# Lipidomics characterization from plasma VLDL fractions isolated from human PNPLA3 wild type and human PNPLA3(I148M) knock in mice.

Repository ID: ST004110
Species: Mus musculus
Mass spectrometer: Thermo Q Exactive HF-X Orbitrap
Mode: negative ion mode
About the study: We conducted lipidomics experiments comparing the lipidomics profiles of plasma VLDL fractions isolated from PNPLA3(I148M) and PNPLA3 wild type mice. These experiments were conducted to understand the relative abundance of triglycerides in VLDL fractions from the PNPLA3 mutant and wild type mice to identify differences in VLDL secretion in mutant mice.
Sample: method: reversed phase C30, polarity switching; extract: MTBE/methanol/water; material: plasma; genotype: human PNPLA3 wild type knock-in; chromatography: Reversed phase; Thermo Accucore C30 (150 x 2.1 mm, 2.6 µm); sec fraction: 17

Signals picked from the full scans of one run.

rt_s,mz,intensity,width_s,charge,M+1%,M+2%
1395,736.586,1.3e5,16,-,-,-
1396,508.894,1.1e5,22,-,-,-
1396,727.602,1.0e5,12,-,-,-
1396,710.678,9.5e4,9,-,-,-
1396,572.823,9.2e4,11,-,-,-
1397,385.135,1.1e5,16,-,-,-
1397,854.963,9.5e4,4,-,-,-
1397,208.073,8.3e4,12,-,-,-
1397,213.099,8.1e4,7,-,-,-
1397,534.867,7.6e4,19,-,-,-
1398,248.731,1.4e5,36,-,-,-
1398,400.109,9.6e4,7,-,-,-
1398,737.582,8.3e4,6,-,-,-
1398,444.973,7.6e4,15,-,-,-
1398,384.084,9.5e4,20,-,-,-
1398,399.151,9.1e4,10,-,-,-
1398,652.635,7.7e4,5,-,-,-
1398,552.545,6.7e4,10,-,-,-
1399,456.898,1.5e5,57,-,-,-
1399,492.856,1.3e5,66,-,-,-
1399,257.126,1.1e5,16,-,-,-
1399,466.945,9.3e4,13,-,-,-
1399,402.985,9.1e4,17,-,-,-
1399,394.977,6.5e4,12,-,-,-
1400,738.706,1.3e5,40,-,-,-
1400,496.483,1.0e5,28,-,-,-
1400,318.086,8.3e4,14,-,-,-
1401,262.124,1.1e5,25,-,-,-
1401,457.167,7.8e4,5,-,-,-
1402,358.087,1.0e5,16,-,-,-
1403,504.877,8.1e4,6,-,-,-
1403,471.147,6.5e4,8,-,-,-
1404,708.698,1.1e5,13,-,-,-
1404,315.143,8.8e4,9,-,-,-
1404,378.919,8.5e4,18,-,-,-
1404,594.964,7.3e4,5,-,-,-
1404,636.640,5.9e4,5,-,-,-
1405,669.630,1.5e5,38,-,-,-
1405,765.734,1.4e5,58,-,-,-
1405,709.675,1.2e5,10,-,-,-
1405,793.765,1.1e5,22,-,-,-
1405,246.121,1.1e5,8,-,-,-
1405,221.154,1.1e5,18,-,-,-
1405,426.404,8.3e4,6,-,-,-
1406,224.945,2.0e5,54,-,-,-
1406,249.118,1.1e5,48,-,-,-
1406,458.393,1.1e5,27,-,-,-
1406,200.919,1.1e5,18,-,-,-
1406,947.938,9.6e4,11,-,-,-
1406,290.111,8.1e4,8,-,-,-
1406,443.373,8.1e4,6,-,-,-
1406,508.868,6.4e4,4,-,-,-
1407,472.911,9.5e4,16,-,-,-
1407,596.572,9.5e4,7,-,-,-
1407,276.104,9.2e4,9,-,-,-
1408,315.082,9.7e4,12,-,-,-
1410,228.905,1.4e5,11,-,-,-
1410,292.090,1.1e5,47,-,-,-
1410,247.795,8.3e4,5,-,-,-
1411,250.159,1.1e5,4,-,-,-
1411,244.107,9.9e4,6,-,-,-
1411,497.421,9.7e4,19,-,-,-
1412,237.088,9.0e4,22,-,-,-
1413,224.947,1.4e5,6,-,-,-
1413,458.895,1.4e5,72,-,-,-
1413,202.929,1.1e5,19,-,-,-
1414,578.870,1.3e5,3,-,-,-
1414,236.930,1.1e5,24,-,-,-
1414,781.755,1.1e5,16,-,-,-
1414,333.939,8.3e4,8,-,-,-
1414,821.797,8.0e4,8,-,-,-
1414,706.718,7.8e4,6,-,-,-
1414,229.937,7.0e4,7,-,-,-
1414,542.855,8.9e4,4,-,-,-
1414,213.099,8.5e4,31,-,-,-
1414,512.478,7.2e4,6,-,-,-
1414,680.666,6.4e4,7,-,-,-
1415,273.121,1.3e5,17,-,-,-
1415,300.976,1.3e5,18,-,-,-
1415,736.586,1.1e5,12,-,-,-
1416,428.102,1.3e5,30,-,-,-
1416,819.817,1.1e5,5,-,-,-
1416,229.916,1.1e5,13,-,-,-
1416,358.087,1.0e5,6,-,-,-
1416,510.882,1.0e5,8,-,-,-
1416,761.776,9.9e4,9,-,-,-
1416,527.445,9.4e4,11,-,-,-
1417,250.965,1.3e5,10,-,-,-
1417,257.126,1.2e5,34,-,-,-
1417,511.437,7.2e4,8,-,-,-
1418,501.442,1.6e5,41,-,-,-
1418,725.693,1.4e5,64,-,-,-
1418,510.498,1.1e5,43,-,-,-
1418,678.686,1.1e5,10,-,-,-
1418,584.842,9.7e4,10,-,-,-
1418,710.649,9.1e4,17,-,-,-
1419,864.847,1.6e5,54,-,-,-
1419,303.914,1.1e5,19,-,-,-
1419,246.978,8.0e4,12,-,-,-
1420,919.907,1.8e5,114,-,-,-
